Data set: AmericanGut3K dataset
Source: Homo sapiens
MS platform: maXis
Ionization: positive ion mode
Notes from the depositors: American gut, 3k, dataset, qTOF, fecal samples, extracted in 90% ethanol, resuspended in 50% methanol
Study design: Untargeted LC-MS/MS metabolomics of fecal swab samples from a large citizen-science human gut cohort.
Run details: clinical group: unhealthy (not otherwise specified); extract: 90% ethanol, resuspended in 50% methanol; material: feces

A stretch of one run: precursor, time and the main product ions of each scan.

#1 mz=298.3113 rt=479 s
m/e | INTENSITY
---: | ---:
83.0487 | 7
89.0589 | 7
119.0932 | 11
162.9030 | 6
184.1330 | 8
254.2865 | 12
256.2615 | 26
257.2672 | 24
283.1641 | 7
298.3130 | 100

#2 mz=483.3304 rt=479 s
m/e | INTENSITY
---: | ---:
119.0843 | 7
125.1352 | 6
145.0815 | 7
162.9053 | 6
286.1159 | 8
448.0902 | 7
463.3876 | 5
480.2740 | 8
480.3715 | 7
483.3348 | 100

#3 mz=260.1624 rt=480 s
m/e | INTENSITY
---: | ---:
147.0683 | 7
175.0650 | 25
176.0645 | 5
182.8931 | 6
188.0669 | 14
188.1157 | 6
242.1587 | 4
258.2711 | 5
260.1619 | 100

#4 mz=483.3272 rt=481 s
m/e | INTENSITY
---: | ---:
151.1481 | 8
215.1664 | 6
227.1769 | 5
302.8322 | 5
313.2652 | 9
403.1089 | 6
426.4218 | 5
445.4143 | 12
466.3803 | 6
483.3291 | 100

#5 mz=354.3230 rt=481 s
m/e | INTENSITY
---: | ---:
75.0268 | 18
77.0099 | 10
99.0413 | 11
101.0407 | 10
102.0365 | 10
129.0722 | 11
131.0906 | 25
313.3202 | 29
331.3038 | 100
332.3071 | 17

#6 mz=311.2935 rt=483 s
m/e | INTENSITY
---: | ---:
83.0850 | 7
95.0806 | 10
119.0847 | 8
208.0466 | 9
242.2906 | 7
266.0802 | 8
269.2800 | 8
285.7982 | 8
291.3033 | 6
311.2962 | 100

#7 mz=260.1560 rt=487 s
m/e | INTENSITY
---: | ---:
118.0673 | 38
147.0700 | 30
175.0609 | 100
188.0710 | 29
190.0748 | 24
201.1314 | 27
218.0844 | 17
219.0771 | 27
256.1093 | 20
258.2816 | 21

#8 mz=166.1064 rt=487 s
m/e | INTENSITY
---: | ---:
84.0435 | 25
124.0864 | 100
125.0571 | 10
125.0706 | 8
148.0889 | 6

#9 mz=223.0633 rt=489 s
m/e | INTENSITY
---: | ---:
140.1041 | 39
154.1213 | 26
155.9753 | 37
177.9575 | 33
183.9734 | 31
192.0031 | 56
195.8110 | 25
207.0351 | 51
209.0164 | 42
223.0663 | 100

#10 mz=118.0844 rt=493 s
m/e | INTENSITY
---: | ---:
91.0537 | 10
118.0852 | 100

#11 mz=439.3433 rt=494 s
m/e | INTENSITY
---: | ---:
98.9826 | 18
100.9867 | 14
124.1201 | 5
211.0429 | 5
267.2680 | 8
310.3263 | 7
380.1827 | 6
437.1953 | 9
437.2385 | 10
439.3386 | 100

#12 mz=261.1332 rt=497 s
m/e | INTENSITY
---: | ---:
132.0778 | 11
146.0595 | 14
147.0691 | 16
170.0652 | 12
175.0627 | 52
188.0729 | 16
189.0793 | 16
259.1284 | 15
261.1309 | 100

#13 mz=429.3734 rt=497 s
m/e | INTENSITY
---: | ---:
102.0704 | 11
145.1052 | 9
165.0908 | 73
177.0924 | 11
191.1065 | 20
197.0047 | 12
205.1231 | 17
404.1726 | 13
427.3030 | 25
429.3760 | 100

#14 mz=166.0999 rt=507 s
m/e | INTENSITY
---: | ---:
84.0408 | 4
124.0864 | 60
125.0724 | 7
125.0909 | 10
148.0850 | 17
149.0722 | 4
166.0967 | 100

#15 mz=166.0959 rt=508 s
m/e | INTENSITY
---: | ---:
84.0428 | 3
107.0586 | 6
109.0745 | 5
124.0863 | 99
125.0675 | 5
125.0882 | 4
148.0934 | 6
149.0938 | 4
166.0977 | 100

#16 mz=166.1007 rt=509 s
m/e | INTENSITY
---: | ---:
124.0865 | 67
125.0706 | 12
142.9623 | 5
148.0895 | 4
150.0642 | 7
166.0968 | 100

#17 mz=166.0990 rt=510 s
m/e | INTENSITY
---: | ---:
83.0562 | 5
122.0941 | 4
124.0586 | 5
124.0863 | 62
125.0623 | 4
125.0863 | 11
148.0876 | 5
151.0152 | 3
166.0974 | 100

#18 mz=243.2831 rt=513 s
m/e | INTENSITY
---: | ---:
85.1008 | 100
182.9217 | 14
216.1225 | 25

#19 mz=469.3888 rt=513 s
m/e | INTENSITY
---: | ---:
199.1402 | 10
211.0193 | 7
297.1884 | 4
449.4192 | 6
466.3640 | 5
466.5326 | 28
467.2557 | 5
467.4411 | 9
467.5463 | 14
469.3852 | 100

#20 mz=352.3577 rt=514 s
m/e | INTENSITY
---: | ---:
100.0761 | 22
109.0666 | 7
123.0797 | 8
198.0958 | 7
272.1049 | 5
310.3492 | 6
324.1843 | 5
335.2621 | 8
350.1827 | 13
352.3533 | 100

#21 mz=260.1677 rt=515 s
m/e | INTENSITY
---: | ---:
90.8970 | 3
102.0565 | 3
151.0137 | 6
175.0601 | 11
176.0753 | 3
177.0661 | 3
189.0819 | 3
232.1358 | 2
260.1649 | 100

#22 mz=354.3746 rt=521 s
m/e | INTENSITY
---: | ---:
111.1141 | 4
211.0753 | 7
223.1140 | 5
278.0278 | 5
284.2963 | 11
336.1993 | 7
352.3591 | 4
352.6948 | 4
354.3749 | 100

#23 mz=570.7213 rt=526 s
m/e | INTENSITY
---: | ---:
87.0385 | 7
96.9396 | 7
117.0974 | 9
168.1208 | 7
244.1695 | 7
300.2899 | 13
416.7358 | 8
567.9000 | 10
568.3904 | 17
570.7147 | 100

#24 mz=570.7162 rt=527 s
m/e | INTENSITY
---: | ---:
87.0439 | 14
175.1388 | 15
176.1380 | 12
285.2470 | 15
300.2853 | 13
302.2019 | 13
313.2457 | 13
387.2317 | 12
447.8785 | 13
570.7214 | 100

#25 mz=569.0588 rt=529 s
m/e | INTENSITY
---: | ---:
81.0325 | 43
186.1268 | 28
215.1484 | 40
233.1723 | 42
282.2773 | 100
291.2295 | 42
311.3131 | 63
313.1984 | 41
513.3590 | 28
566.5555 | 75

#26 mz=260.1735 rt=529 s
m/e | INTENSITY
---: | ---:
146.0584 | 18
175.0607 | 100
176.0694 | 16
188.0682 | 25
200.1077 | 18
214.0740 | 18
216.0751 | 15
218.0698 | 30
231.0198 | 26
241.8584 | 15

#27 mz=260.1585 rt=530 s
m/e | INTENSITY
---: | ---:
107.0564 | 14
146.0587 | 13
159.0670 | 12
175.0617 | 100
188.0701 | 38
208.2109 | 12
213.1275 | 12
218.0818 | 13

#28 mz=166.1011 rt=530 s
m/e | INTENSITY
---: | ---:
83.0606 | 4
84.0434 | 6
124.0879 | 100
125.0561 | 2
125.0857 | 5
125.8297 | 3
148.0849 | 3
149.0703 | 4
150.0602 | 6

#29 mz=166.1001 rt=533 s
m/e | INTENSITY
---: | ---:
85.0399 | 4
97.0742 | 3
124.0474 | 4
124.0856 | 65
125.0849 | 3
139.0642 | 4
148.0872 | 5
149.0634 | 3
149.0906 | 3
166.0976 | 100

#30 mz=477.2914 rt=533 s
m/e | INTENSITY
---: | ---:
98.9836 | 100
123.1137 | 10
201.1290 | 10
221.1175 | 10
338.2058 | 10
365.1648 | 14
366.2982 | 10
421.2218 | 28
435.3448 | 10
460.4000 | 9

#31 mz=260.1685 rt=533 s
m/e | INTENSITY
---: | ---:
90.9785 | 2
131.0662 | 3
146.0591 | 3
162.0534 | 3
174.0589 | 2
175.0621 | 24
176.0665 | 2
189.0785 | 5
219.1444 | 2
260.1656 | 100

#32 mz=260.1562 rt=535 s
m/e | INTENSITY
---: | ---:
137.0964 | 15
149.0883 | 9
175.0632 | 100
186.0547 | 10
188.0722 | 9
189.0773 | 11
204.1722 | 10
219.8725 | 10
242.8780 | 11

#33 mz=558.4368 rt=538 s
m/e | INTENSITY
---: | ---:
87.0450 | 19
98.9864 | 8
101.0713 | 8
117.0922 | 13
123.0934 | 15
124.0871 | 100
125.0683 | 18
126.0704 | 11
373.0958 | 9
555.3784 | 9

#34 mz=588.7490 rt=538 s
m/e | INTENSITY
---: | ---:
166.9811 | 55
171.7872 | 51
233.1703 | 58
244.1663 | 100
273.1847 | 94
291.2149 | 48
532.2503 | 52
558.0143 | 89
571.0446 | 52
586.0412 | 97

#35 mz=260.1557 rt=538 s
m/e | INTENSITY
---: | ---:
146.0618 | 11
146.9150 | 12
147.0664 | 24
148.0710 | 9
175.0620 | 100
176.0662 | 12
190.0875 | 15
218.0835 | 17
230.1247 | 13
231.0334 | 11

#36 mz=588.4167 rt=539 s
m/e | INTENSITY
---: | ---:
81.0344 | 35
117.0923 | 55
175.1328 | 47
186.1219 | 100
245.1700 | 37
267.1747 | 65
310.3141 | 45
351.2245 | 40
474.1921 | 36
487.3280 | 39

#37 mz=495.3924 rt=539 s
m/e | INTENSITY
---: | ---:
98.9847 | 100
149.0615 | 6
162.9079 | 6
249.2626 | 7
254.0551 | 6
267.1410 | 6
267.1754 | 17
435.3574 | 29
436.3584 | 9
457.3478 | 11

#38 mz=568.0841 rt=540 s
m/e | INTENSITY
---: | ---:
117.0908 | 41
175.1348 | 49
233.1739 | 31
281.3004 | 29
282.2794 | 40
283.2827 | 26
299.3167 | 20
310.3110 | 100
565.5683 | 88
566.5679 | 52

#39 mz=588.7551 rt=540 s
m/e | INTENSITY
---: | ---:
117.0902 | 94
152.0811 | 51
186.1240 | 76
193.0426 | 44
208.9237 | 42
273.1826 | 100
359.2112 | 52
558.0118 | 74
586.4936 | 65
587.0505 | 72

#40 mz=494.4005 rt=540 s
m/e | INTENSITY
---: | ---:
98.9820 | 100
211.0343 | 8
267.1739 | 26
356.2826 | 9
361.2845 | 12
364.8972 | 8
435.3509 | 21
436.3726 | 14
453.3315 | 10
491.3333 | 10

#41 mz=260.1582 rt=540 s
m/e | INTENSITY
---: | ---:
131.0477 | 13
134.0801 | 19
150.0882 | 14
175.0638 | 100
176.0679 | 59
188.0709 | 11
189.0756 | 13
191.1270 | 15
215.1382 | 11
243.8978 | 21

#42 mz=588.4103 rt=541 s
m/e | INTENSITY
---: | ---:
85.1008 | 47
117.0926 | 100
215.1445 | 95
248.1649 | 52
380.2308 | 52
389.2491 | 58
437.2789 | 79
558.0046 | 96
583.0229 | 53
585.2006 | 49

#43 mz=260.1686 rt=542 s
m/e | INTENSITY
---: | ---:
94.0424 | 29
149.1313 | 24
167.0874 | 13
175.0606 | 100
176.0661 | 61
188.0661 | 51
200.1100 | 18
201.0630 | 12
219.0931 | 15
235.8699 | 15

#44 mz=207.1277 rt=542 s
m/e | INTENSITY
---: | ---:
83.0619 | 12
150.0624 | 7
164.1242 | 12
165.0728 | 15
165.1125 | 87
166.0965 | 20
166.1252 | 7
167.0862 | 7
167.1061 | 9
207.1250 | 100

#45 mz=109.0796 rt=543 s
m/e | INTENSITY
---: | ---:
107.9681 | 6
108.0807 | 16
108.9380 | 6
109.0764 | 100

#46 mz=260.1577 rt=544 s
m/e | INTENSITY
---: | ---:
95.0858 | 15
158.0990 | 13
161.0877 | 16
175.0646 | 100
176.0624 | 28
189.1564 | 26
217.1257 | 14
241.1243 | 17

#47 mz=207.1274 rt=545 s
m/e | INTENSITY
---: | ---:
82.0622 | 9
83.0475 | 6
83.0606 | 17
112.0780 | 7
124.0913 | 10
132.1552 | 12
148.0851 | 13
150.0670 | 28
165.1130 | 100
166.0940 | 11

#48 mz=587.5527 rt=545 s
m/e | INTENSITY
---: | ---:
81.0312 | 10
117.0887 | 11
149.0871 | 7
175.1337 | 32
233.1821 | 11
244.1644 | 9
286.3424 | 8
371.7922 | 8
584.4675 | 13
587.5515 | 100

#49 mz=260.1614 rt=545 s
m/e | INTENSITY
---: | ---:
84.0443 | 1
90.9755 | 3
175.0635 | 14
176.0632 | 2
188.0732 | 4
218.1118 | 3
260.1640 | 100

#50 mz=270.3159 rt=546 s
m/e | INTENSITY
---: | ---:
85.1011 | 15
159.0921 | 6
228.9664 | 6
230.1369 | 16
235.1156 | 6
242.2361 | 7
243.1665 | 6
250.9426 | 5
270.3170 | 100

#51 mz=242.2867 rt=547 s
m/e | INTENSITY
---: | ---:
85.1013 | 5
99.1153 | 3
162.0993 | 7
198.1882 | 3
212.0730 | 3
221.9009 | 4
226.1782 | 3
240.1101 | 4
242.2838 | 100

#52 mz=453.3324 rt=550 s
m/e | INTENSITY
---: | ---:
80.9490 | 8
98.9847 | 14
171.0686 | 8
187.0359 | 72
208.9113 | 10
267.1625 | 9
273.9094 | 8
286.8141 | 8
399.3276 | 9
453.3362 | 100

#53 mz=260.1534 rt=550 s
m/e | INTENSITY
---: | ---:
105.1113 | 22
175.0627 | 100
175.0890 | 15
176.0644 | 28
180.0615 | 17
188.0731 | 25
192.1016 | 20
220.9475 | 14
225.8491 | 27
230.1360 | 14

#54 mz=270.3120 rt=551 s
m/e | INTENSITY
---: | ---:
127.1458 | 3
185.0665 | 3
215.0863 | 6
229.1130 | 3
230.1340 | 4
231.1269 | 3
235.2016 | 3
238.1446 | 3
254.0815 | 2
270.3147 | 100

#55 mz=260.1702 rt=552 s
m/e | INTENSITY
---: | ---:
90.9742 | 39
115.0590 | 27
119.9586 | 28
146.0602 | 25
175.0643 | 100
176.0665 | 32
187.0616 | 26
188.0711 | 52
190.0881 | 31
213.0964 | 24

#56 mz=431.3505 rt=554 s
m/e | INTENSITY
---: | ---:
83.0856 | 13
98.9833 | 59
151.0745 | 20
167.0712 | 30
189.0929 | 12
203.1060 | 19
207.1022 | 10
249.1521 | 9
429.3235 | 21
431.3556 | 100

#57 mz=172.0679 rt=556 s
m/e | INTENSITY
---: | ---:
85.0389 | 5
114.0899 | 5
130.0309 | 5
130.0615 | 100
132.0799 | 4

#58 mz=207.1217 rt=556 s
m/e | INTENSITY
---: | ---:
132.0683 | 7
148.0852 | 34
149.0789 | 16
150.0619 | 7
162.0931 | 5
165.1150 | 65
166.0997 | 32
168.0762 | 18
178.1069 | 7
207.1234 | 100

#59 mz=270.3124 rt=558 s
m/e | INTENSITY
---: | ---:
85.1005 | 7
148.0852 | 3
174.0857 | 3
184.8883 | 2
189.0984 | 4
227.0884 | 3
231.1494 | 3
241.1461 | 4
243.1255 | 4
270.3143 | 100

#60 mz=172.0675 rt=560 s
m/e | INTENSITY
---: | ---:
85.0417 | 6
130.0608 | 100
131.0692 | 6
143.0392 | 4

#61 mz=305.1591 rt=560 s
m/e | INTENSITY
---: | ---:
91.0525 | 48
104.0355 | 85
157.0576 | 55
165.0942 | 48
190.0163 | 55
212.2345 | 65
262.8431 | 57
268.2922 | 70
286.9992 | 75
289.9095 | 100

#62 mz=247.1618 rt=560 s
m/e | INTENSITY
---: | ---:
83.0631 | 7
124.0874 | 100
125.0915 | 8
127.0648 | 6
137.0681 | 8
146.0572 | 6
148.0841 | 6
165.1119 | 17
204.1365 | 5
247.1653 | 41

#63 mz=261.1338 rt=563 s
m/e | INTENSITY
---: | ---:
95.0503 | 37
123.0764 | 31
147.0675 | 44
162.0551 | 30
175.0602 | 100
176.0185 | 42
188.0667 | 39
188.0836 | 42
189.0728 | 26
257.8797 | 44

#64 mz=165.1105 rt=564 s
m/e | INTENSITY
---: | ---:
85.0428 | 5
107.0685 | 4
124.0868 | 98
124.1468 | 3
125.0695 | 14
146.0652 | 6
147.0895 | 4
148.0895 | 8
149.0699 | 4
165.1121 | 100

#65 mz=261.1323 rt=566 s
m/e | INTENSITY
---: | ---:
143.0904 | 8
161.0988 | 9
175.0627 | 60
176.0554 | 7
188.0712 | 5
200.1053 | 6
206.1163 | 12
220.1747 | 12
256.1579 | 9
261.1299 | 100

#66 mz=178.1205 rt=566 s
m/e | INTENSITY
---: | ---:
94.0378 | 9
109.0728 | 7
119.0482 | 18
123.0742 | 7
123.0931 | 7
131.0656 | 6
132.0799 | 6
137.1072 | 6
150.0988 | 6
178.1220 | 100

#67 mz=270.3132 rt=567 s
m/e | INTENSITY
---: | ---:
149.0726 | 4
154.0244 | 6
184.8838 | 7
194.1765 | 3
209.0446 | 3
254.2402 | 4
255.1240 | 3
270.3155 | 100

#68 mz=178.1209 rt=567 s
m/e | INTENSITY
---: | ---:
119.0488 | 6
136.0847 | 7
137.0930 | 7
159.0652 | 8
161.1014 | 4
163.0708 | 6
178.1224 | 100

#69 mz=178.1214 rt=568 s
m/e | INTENSITY
---: | ---:
91.0521 | 6
119.0487 | 10
131.0860 | 7
133.0277 | 6
138.1234 | 6
144.0848 | 5
151.0576 | 4
163.0655 | 10
178.1241 | 100

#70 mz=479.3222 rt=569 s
m/e | INTENSITY
---: | ---:
87.9770 | 5
98.9836 | 37
124.9367 | 10
168.0393 | 14
212.0489 | 5
267.1702 | 8
368.0302 | 7
436.3653 | 11
476.8548 | 5
479.3267 | 100

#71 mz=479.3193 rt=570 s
m/e | INTENSITY
---: | ---:
80.9461 | 7
98.9841 | 21
116.9951 | 5
124.9389 | 10
211.0407 | 7
256.2634 | 4
267.1664 | 6
311.1071 | 5
312.9391 | 4
479.3227 | 100

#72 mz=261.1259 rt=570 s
m/e | INTENSITY
---: | ---:
126.0290 | 9
142.0341 | 7
146.0611 | 12
175.0625 | 34
176.0722 | 10
177.0691 | 9
188.0681 | 10
227.0560 | 6
244.1267 | 9
261.1278 | 100

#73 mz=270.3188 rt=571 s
m/e | INTENSITY
---: | ---:
101.0677 | 4
127.1451 | 2
189.1093 | 2
211.0936 | 2
225.1129 | 4
230.1370 | 2
231.1386 | 6
270.3154 | 100

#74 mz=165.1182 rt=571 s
m/e | INTENSITY
---: | ---:
83.0620 | 3
84.0420 | 3
123.0916 | 6
124.0625 | 4
124.0864 | 100
125.0692 | 4
137.1170 | 3
148.0878 | 8
149.0844 | 2
149.9509 | 2

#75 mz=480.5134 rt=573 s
m/e | INTENSITY
---: | ---:
88.0770 | 4
147.0156 | 5
211.0419 | 5
255.1549 | 5
256.0905 | 6
276.0264 | 4
311.1346 | 12
388.1322 | 5
477.3252 | 6
480.5162 | 100

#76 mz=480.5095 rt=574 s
m/e | INTENSITY
---: | ---:
80.9477 | 8
98.9795 | 9
124.9359 | 7
175.0174 | 9
177.0435 | 6
205.9601 | 6
257.2690 | 6
270.2014 | 6
312.1334 | 5
480.5105 | 100

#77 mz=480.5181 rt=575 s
m/e | INTENSITY
---: | ---:
98.9825 | 7
177.1094 | 6
192.1036 | 6
228.2332 | 9
252.8787 | 3
269.0693 | 4
311.1304 | 6
411.2378 | 3
465.3742 | 7
480.5144 | 100

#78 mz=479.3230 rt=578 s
m/e | INTENSITY
---: | ---:
98.9846 | 25
104.0081 | 6
124.9452 | 7
239.1510 | 9
308.9471 | 6
320.3553 | 6
338.8201 | 6
352.2090 | 6
477.2757 | 6
479.3223 | 100

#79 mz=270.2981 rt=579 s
m/e | INTENSITY
---: | ---:
85.1035 | 70
116.1056 | 68
135.0061 | 47
137.1344 | 44
186.0992 | 46
189.1075 | 56
211.0497 | 44
216.0923 | 61
229.0955 | 53
230.1454 | 100

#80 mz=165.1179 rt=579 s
m/e | INTENSITY
---: | ---:
83.0619 | 5
84.0443 | 3
90.9776 | 3
112.0810 | 4
123.0882 | 8
124.0530 | 3
124.0864 | 100
125.0709 | 13
146.0934 | 3
147.0992 | 3

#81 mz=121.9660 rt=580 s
m/e | INTENSITY
---: | ---:
74.9928 | 37
82.0645 | 25
121.9645 | 100

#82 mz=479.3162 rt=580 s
m/e | INTENSITY
---: | ---:
98.9833 | 11
120.0792 | 3
124.9371 | 5
158.9637 | 4
184.8898 | 4
228.2307 | 4
267.1691 | 5
309.2044 | 3
410.7624 | 5
479.3219 | 100

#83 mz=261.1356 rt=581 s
m/e | INTENSITY
---: | ---:
90.9736 | 4
106.0007 | 5
126.0265 | 9
147.0649 | 4
161.0859 | 4
175.0643 | 18
188.0700 | 4
259.1136 | 3
259.1736 | 4
261.1317 | 100

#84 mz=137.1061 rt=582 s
m/e | INTENSITY
---: | ---:
74.9539 | 12
80.0070 | 8
96.0765 | 4
119.0503 | 5
120.0594 | 9
122.0814 | 6
137.1060 | 100

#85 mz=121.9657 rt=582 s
m/e | INTENSITY
---: | ---:
121.0743 | 13
121.9652 | 100
122.0729 | 48
122.0960 | 48

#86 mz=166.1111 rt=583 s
m/e | INTENSITY
---: | ---:
80.9454 | 2
83.0602 | 4
107.0728 | 2
124.0866 | 100
125.0491 | 2
125.0691 | 6
125.0907 | 7
127.0095 | 2
148.0855 | 12
149.0709 | 3

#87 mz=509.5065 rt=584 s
m/e | INTENSITY
---: | ---:
190.9056 | 11
254.2451 | 74
268.2987 | 11
271.2701 | 19
282.2764 | 89
283.2862 | 30
299.3098 | 29
310.3065 | 11
507.3684 | 10
509.5070 | 100

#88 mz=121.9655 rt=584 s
m/e | INTENSITY
---: | ---:
78.0637 | 10
103.0947 | 15
121.9652 | 100

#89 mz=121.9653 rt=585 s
m/e | INTENSITY
---: | ---:
105.0687 | 12
121.9652 | 100

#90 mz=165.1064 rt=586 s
m/e | INTENSITY
---: | ---:
82.0241 | 4
83.0612 | 10
84.0413 | 5
120.0802 | 4
122.0657 | 4
123.0910 | 3
124.0870 | 100
125.0724 | 8
148.0847 | 17
149.0889 | 5

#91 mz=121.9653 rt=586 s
m/e | INTENSITY
---: | ---:
83.0651 | 27
121.9653 | 100

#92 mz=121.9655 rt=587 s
m/e | INTENSITY
---: | ---:
98.9549 | 18
103.9530 | 14
107.0714 | 15
121.9656 | 100

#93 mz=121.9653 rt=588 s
m/e | INTENSITY
---: | ---:
105.0687 | 12
121.9660 | 100

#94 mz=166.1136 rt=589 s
m/e | INTENSITY
---: | ---:
84.0423 | 3
85.0430 | 2
108.9993 | 2
124.0868 | 100
125.0712 | 10
125.0879 | 20
126.0666 | 2
148.0852 | 3
149.1116 | 4
150.0569 | 2

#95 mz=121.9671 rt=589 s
m/e | INTENSITY
---: | ---:
94.0685 | 16
121.9654 | 100

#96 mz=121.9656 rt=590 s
m/e | INTENSITY
---: | ---:
121.0542 | 15
121.9667 | 100
122.0695 | 16
122.0970 | 25

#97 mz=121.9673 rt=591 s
m/e | INTENSITY
---: | ---:
83.0631 | 29
121.9650 | 100

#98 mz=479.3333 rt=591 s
m/e | INTENSITY
---: | ---:
90.9742 | 70
116.9898 | 81
140.0652 | 73
162.9939 | 65
190.0091 | 95
195.9761 | 84
259.1266 | 100
311.1366 | 84
345.8766 | 86
473.0908 | 84

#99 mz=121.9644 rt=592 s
m/e | INTENSITY
---: | ---:
121.9652 | 100
122.0711 | 15
122.0955 | 28

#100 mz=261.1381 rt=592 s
m/e | INTENSITY
---: | ---:
90.9764 | 100
147.0665 | 12
158.0824 | 19
175.0640 | 36
178.1251 | 16
202.0847 | 20
219.1439 | 18
220.1198 | 12
231.0369 | 26
259.1003 | 13

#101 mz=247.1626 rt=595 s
m/e | INTENSITY
---: | ---:
80.9499 | 5
87.9758 | 3
104.0058 | 4
108.0626 | 4
124.0868 | 100
125.0844 | 8
147.0624 | 4
148.0866 | 17
189.1194 | 7
206.1481 | 3

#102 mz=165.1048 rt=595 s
m/e | INTENSITY
---: | ---:
82.0631 | 3
83.0585 | 13
84.0442 | 3
85.0408 | 3
124.0879 | 100
125.0865 | 8
147.0939 | 4
148.0845 | 19
150.0642 | 3
163.0984 | 3

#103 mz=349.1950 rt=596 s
m/e | INTENSITY
---: | ---:
112.0855 | 96
180.8736 | 85
181.1116 | 67
222.9479 | 70
236.0991 | 89
263.0217 | 93
289.1620 | 85
315.1538 | 74
329.0179 | 100
347.1715 | 89

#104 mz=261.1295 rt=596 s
m/e | INTENSITY
---: | ---:
119.0856 | 5
126.0267 | 9
135.0050 | 7
147.0745 | 5
150.0639 | 5
175.0571 | 12
176.0585 | 6
188.0732 | 5
202.1109 | 5
261.1292 | 100

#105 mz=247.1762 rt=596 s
m/e | INTENSITY
---: | ---:
80.9482 | 3
104.0085 | 4
124.0868 | 100
125.0898 | 10
148.0854 | 10
187.1147 | 7
188.1422 | 4
189.1133 | 6
190.0981 | 5
206.1302 | 3

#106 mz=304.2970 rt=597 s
m/e | INTENSITY
---: | ---:
87.9767 | 18
91.0510 | 36
170.9611 | 6
190.0187 | 26
212.2371 | 29
213.2412 | 14
214.7802 | 7
236.1239 | 12
258.0110 | 13
304.2988 | 100

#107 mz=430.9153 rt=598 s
m/e | INTENSITY
---: | ---:
90.9758 | 17
158.9680 | 9
191.0135 | 9
226.9501 | 100
232.0732 | 9
295.9036 | 9
428.2340 | 10
428.3009 | 15
429.2362 | 15
429.2855 | 37

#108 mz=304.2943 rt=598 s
m/e | INTENSITY
---: | ---:
87.9747 | 14
90.9764 | 17
91.0547 | 42
168.0374 | 27
190.0194 | 23
191.0023 | 11
212.2328 | 26
258.0080 | 15
302.3005 | 19
304.2946 | 100

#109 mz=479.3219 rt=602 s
m/e | INTENSITY
---: | ---:
168.0207 | 5
170.0293 | 7
177.0144 | 4
226.9592 | 3
233.0305 | 3
262.9167 | 3
311.1364 | 13
436.3752 | 7
477.4502 | 4
479.3212 | 100

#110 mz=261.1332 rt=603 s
m/e | INTENSITY
---: | ---:
90.9740 | 11
148.0670 | 7
164.1028 | 8
175.0643 | 20
188.0715 | 19
191.1537 | 8
202.0963 | 10
205.1213 | 9
217.0377 | 8
261.1297 | 100

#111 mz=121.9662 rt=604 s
m/e | INTENSITY
---: | ---:
83.0591 | 7
98.9510 | 8
107.0571 | 8
121.9661 | 100

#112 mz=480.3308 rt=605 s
m/e | INTENSITY
---: | ---:
124.9346 | 23
158.9641 | 11
204.1047 | 10
218.9200 | 10
252.8755 | 12
285.0292 | 11
311.1370 | 21
313.1360 | 13
435.1789 | 9
480.3256 | 100

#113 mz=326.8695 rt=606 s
m/e | INTENSITY
---: | ---:
90.9774 | 100
104.0067 | 12
122.0258 | 8
158.9624 | 32
159.9484 | 9
161.0052 | 8
194.0075 | 8
223.0394 | 9
283.1613 | 8
308.1774 | 11

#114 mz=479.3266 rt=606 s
m/e | INTENSITY
---: | ---:
98.9831 | 20
124.9373 | 8
178.9686 | 7
189.0495 | 6
254.0367 | 8
311.0212 | 8
311.1256 | 8
360.2177 | 7
370.9650 | 8
479.3238 | 100

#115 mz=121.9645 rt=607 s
m/e | INTENSITY
---: | ---:
82.0638 | 5
95.0585 | 6
121.9650 | 100

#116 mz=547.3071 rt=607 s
m/e | INTENSITY
---: | ---:
191.0235 | 14
276.0632 | 9
276.1639 | 11
281.9865 | 10
311.1370 | 14
340.2083 | 11
479.3227 | 100
480.3145 | 16
545.4977 | 19
545.5441 | 10

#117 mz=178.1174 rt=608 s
m/e | INTENSITY
---: | ---:
90.9775 | 6
110.0786 | 8
119.0496 | 5
137.0839 | 5
137.1121 | 5
138.8345 | 4
148.0710 | 7
150.0661 | 10
178.1207 | 100

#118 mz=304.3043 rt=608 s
m/e | INTENSITY
---: | ---:
87.9763 | 50
91.0529 | 64
151.0163 | 42
168.0392 | 44
169.0355 | 40
190.0186 | 55
212.2399 | 100
258.0109 | 48
258.9988 | 46
289.0821 | 40
